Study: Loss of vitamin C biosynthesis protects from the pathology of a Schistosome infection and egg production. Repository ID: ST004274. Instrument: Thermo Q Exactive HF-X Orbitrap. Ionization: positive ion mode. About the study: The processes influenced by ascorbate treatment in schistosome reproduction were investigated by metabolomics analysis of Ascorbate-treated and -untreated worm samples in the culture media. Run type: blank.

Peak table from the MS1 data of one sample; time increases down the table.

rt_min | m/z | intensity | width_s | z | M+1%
3.37 | 283.175 | 3.4e4 | 21 | - | -
3.39 | 333.334 | 6.5e5 | 20 | - | -
3.39 | 312.361 | 4.0e5 | 20 | - | -
3.39 | 189.074 | 1.8e5 | 15 | - | -
3.39 | 246.269 | 7.6e4 | 7 | - | -
3.39 | 227.183 | 7.2e4 | 17 | - | -
3.39 | 360.977 | 7.1e4 | 17 | - | -
3.39 | 562.342 | 5.2e4 | 23 | - | -
3.39 | 199.039 | 4.4e4 | 13 | - | -
3.39 | 167.080 | 4.3e4 | 12 | - | -
3.39 | 238.936 | 4.2e4 | 10 | - | -
3.41 | 257.146 | 2.6e5 | 15 | - | -
3.41 | 133.105 | 6.3e4 | 16 | - | -
3.41 | 344.227 | 5.8e4 | 21 | - | -
3.41 | 83.046 | 4.5e4 | 14 | - | -
3.41 | 77.881 | 3.6e4 | 16 | - | -
3.43 | 123.941 | 5.5e4 | 23 | - | -
3.45 | 123.079 | 1.3e5 | 35 | - | -
3.45 | 130.049 | 1.2e5 | 23 | - | -
3.45 | 295.102 | 1.1e5 | 20 | - | -
3.45 | 212.102 | 1.1e5 | 7 | - | -
3.45 | 356.067 | 7.5e4 | 9 | - | -
3.45 | 82.945 | 7.0e4 | 21 | - | -
3.45 | 212.153 | 6.5e4 | 16 | - | -
3.45 | 248.163 | 5.4e4 | 13 | - | -
3.45 | 114.892 | 5.3e4 | 36 | - | -
3.45 | 157.097 | 5.3e4 | 8 | - | -
3.45 | 105.070 | 4.1e4 | 12 | - | -
3.45 | 148.096 | 3.9e4 | 21 | - | -
3.45 | 123.116 | 3.8e4 | 12 | - | -
3.45 | 175.090 | 3.5e4 | 10 | - | -
3.47 | 96.922 | 2.3e5 | 17 | - | -
3.47 | 94.929 | 1.6e5 | 21 | - | -
3.47 | 94.045 | 8.3e4 | 18 | - | -
3.47 | 98.919 | 7.1e4 | 19 | - | -
3.47 | 214.983 | 5.5e4 | 16 | - | -
3.47 | 224.127 | 5.4e4 | 10 | - | -
3.47 | 261.087 | 4.9e4 | 8 | - | -
3.47 | 121.065 | 4.4e4 | 28 | - | -
3.47 | 213.094 | 3.8e4 | 12 | - | -
3.47 | 96.063 | 3.7e4 | 9 | - | -
3.47 | 721.503 | 3.7e4 | 6 | - | -
3.47 | 77.814 | 3.3e4 | 22 | - | -
3.49 | 313.365 | 1.0e5 | 23 | - | -
3.49 | 153.063 | 8.1e4 | 22 | - | -
3.49 | 522.596 | 4.6e4 | 15 | - | -
3.49 | 374.340 | 4.2e4 | 16 | - | -
3.49 | 532.437 | 3.5e4 | 9 | - | -
3.51 | 270.315 | 1.4e5 | 20 | 1 | 28
3.51 | 179.063 | 6.1e4 | 17 | - | -
3.51 | 400.377 | 5.8e4 | 12 | - | -
3.51 | 292.034 | 4.6e4 | 7 | - | -
3.51 | 432.279 | 3.5e4 | 9 | - | -
3.53 | 226.179 | 3.0e5 | 40 | - | -
3.53 | 102.034 | 5.7e4 | 14 | - | -
3.53 | 191.175 | 5.7e4 | 12 | - | -
3.53 | 206.066 | 5.4e4 | 19 | - | -
3.53 | 146.925 | 3.8e4 | 9 | - | -
3.54 | 342.372 | 3.9e4 | 13 | - | -
3.54 | 153.090 | 3.3e4 | 15 | - | -
3.56 | 78.956 | 2.6e5 | 25 | - | -
3.56 | 248.169 | 1.8e5 | 20 | - | -
3.56 | 547.400 | 3.9e4 | 14 | - | -
3.58 | 302.195 | 1.9e5 | 14 | - | -
3.58 | 84.044 | 1.6e5 | 95 | - | -
3.58 | 346.309 | 1.1e5 | 21 | - | -
3.58 | 415.041 | 1.1e5 | 10 | - | -
3.58 | 318.291 | 9.6e4 | 13 | - | -
3.58 | 334.337 | 8.5e4 | 20 | - | -
3.58 | 167.154 | 7.4e4 | 32 | - | -
3.58 | 468.388 | 4.2e4 | 30 | - | -
3.58 | 288.269 | 4.2e4 | 7 | - | -
3.58 | 206.139 | 4.0e4 | 8 | - | -
3.58 | 388.252 | 3.9e4 | 13 | - | -
3.58 | 417.038 | 3.8e4 | 8 | - | -
3.58 | 214.180 | 3.4e4 | 7 | - | -
3.58 | 178.078 | 3.3e4 | 31 | - | -
3.60 | 253.190 | 1.3e5 | 10 | - | -
3.60 | 121.039 | 6.1e4 | 31 | - | -
3.60 | 336.192 | 6.0e4 | 28 | - | -
3.60 | 87.044 | 5.0e4 | 25 | - | -
3.60 | 127.050 | 4.4e4 | 17 | - | -
3.60 | 400.243 | 4.3e4 | 9 | - | -
3.60 | 160.060 | 4.2e4 | 24 | - | -
3.60 | 512.414 | 4.1e4 | 21 | - | -
3.60 | 213.113 | 4.1e4 | 23 | - | -
3.60 | 212.236 | 3.9e4 | 7 | - | -
3.60 | 106.065 | 3.7e4 | 21 | - | -
3.60 | 119.049 | 3.6e4 | 20 | - | -
3.62 | 372.346 | 5.3e4 | 27 | - | -
3.62 | 430.387 | 4.5e4 | 23 | - | -
3.64 | 355.069 | 1.2e5 | 23 | - | -
3.64 | 403.178 | 3.6e4 | 12 | - | -
3.66 | 151.086 | 4.0e4 | 15 | - | -
3.66 | 388.127 | 3.9e4 | 15 | - | -
3.68 | 194.081 | 4.0e4 | 12 | - | -
3.68 | 299.313 | 3.4e4 | 15 | - | -
3.70 | 89.079 | 5.2e4 | 13 | - | -
3.76 | 170.128 | 4.8e5 | 7 | - | -
3.76 | 246.186 | 1.1e5 | 13 | - | -
